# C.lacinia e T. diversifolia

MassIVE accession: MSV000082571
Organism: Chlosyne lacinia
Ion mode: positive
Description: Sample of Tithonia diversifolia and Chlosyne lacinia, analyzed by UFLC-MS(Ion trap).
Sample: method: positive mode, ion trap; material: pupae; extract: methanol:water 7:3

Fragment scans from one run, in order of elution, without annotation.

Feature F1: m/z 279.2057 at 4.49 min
30-100%: 149.1416 / 166.1448 / 205.0932 / 219.0607
10-30%: 167.1398 / 232.1913 / 233.2126
0-10%: 171.8057 / 201.1795 / 215.2111 / 219.2124 / 261.1684

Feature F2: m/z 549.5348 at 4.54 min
30-100%: 387.2237
10-30%: 192.1432 / 328.2110
0-10%: 194.1496

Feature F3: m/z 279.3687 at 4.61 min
30-100%: 149.1139 / 205.0832 / 219.1151
0-10%: 166.1215 / 191.1511 / 201.0938 / 223.1150 / 233.1917

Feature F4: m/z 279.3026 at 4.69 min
30-100%: 149.1226 / 205.1513 / 219.1485
10-30%: 201.1134
0-10%: 121.1502 / 166.1966 / 167.0893 / 173.1794 / 221.2107 / 223.1536 / 233.2108 / 237.9611 / 251.2126 / 261.1766

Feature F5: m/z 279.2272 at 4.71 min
30-100%: 149.1324 / 205.1357 / 219.1633
10-30%: 201.1284
0-10%: 191.2185 / 195.2110 / 207.1479 / 251.1463 / 260.1481 / 263.2419

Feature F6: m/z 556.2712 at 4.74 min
30-100%: 311.2241 / 341.2201
10-30%: 291.0898 / 310.8809 / 323.2800 / 491.2407 / 521.2311
0-10%: 161.1308 / 175.1315 / 187.2071 / 209.1795 / 217.2108 / 219.2024 / 251.1657 / 256.9921 / 269.2105 / 279.1336 / 280.3359 / 293.1804 / 300.2734 / 325.1809 / 342.3048 / 343.1833 / 391.3043 / 503.3980 / 519.7059 / 521.0141 / 540.3671

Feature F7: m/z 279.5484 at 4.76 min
30-100%: 149.1212 / 205.1369 / 219.1438
10-30%: 201.0913
0-10%: 130.1482 / 167.1748 / 197.1794 / 223.1734 / 243.1532

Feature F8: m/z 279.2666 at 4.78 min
30-100%: 149.1465 / 205.1169 / 219.1019
10-30%: 201.1058
0-10%: 167.0887 / 204.8080 / 223.1536 / 261.2594

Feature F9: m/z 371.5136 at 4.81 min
30-100%: 129.1648 / 147.1376 / 259.2627
10-30%: 355.1083 / 355.6836
0-10%: 136.1752 / 240.9600 / 247.2418 / 300.2444

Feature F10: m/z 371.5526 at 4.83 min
30-100%: 147.1674 / 241.2281 / 259.2869
10-30%: 336.2421
0-10%: 199.1794 / 258.9000 / 273.1820 / 283.2421 / 325.2732 / 346.1795 / 353.3138 / 354.2108 / 355.1316

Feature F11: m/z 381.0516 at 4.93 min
30-100%: 197.1654 / 215.2118 / 225.1330 / 243.1616 / 261.1886 / 363.1659
10-30%: 159.2081 / 163.1624 / 169.1635 / 173.1960 / 179.1856 / 181.1959 / 187.1699 / 199.2286 / 201.1720 / 247.2226 / 275.1785
0-10%: 143.1597 / 161.1212 / 171.1791 / 189.2045 / 205.1714 / 217.1411 / 219.2484 / 229.1845 / 263.2734 / 293.2215 / 294.1794

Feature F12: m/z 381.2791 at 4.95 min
30-100%: 181.1601 / 197.1801 / 215.1640 / 243.1976 / 261.1921 / 275.1872
10-30%: 165.1819 / 169.2188 / 179.1888 / 199.1836 / 201.1338 / 225.1956 / 247.1820 / 279.1726 / 288.2112
0-10%: 117.1539 / 145.1770 / 159.0654 / 184.1483 / 189.0970 / 217.0999 / 221.1232 / 233.1556 / 263.1711 / 293.2230 / 363.2145 / 364.2018 / 372.1796
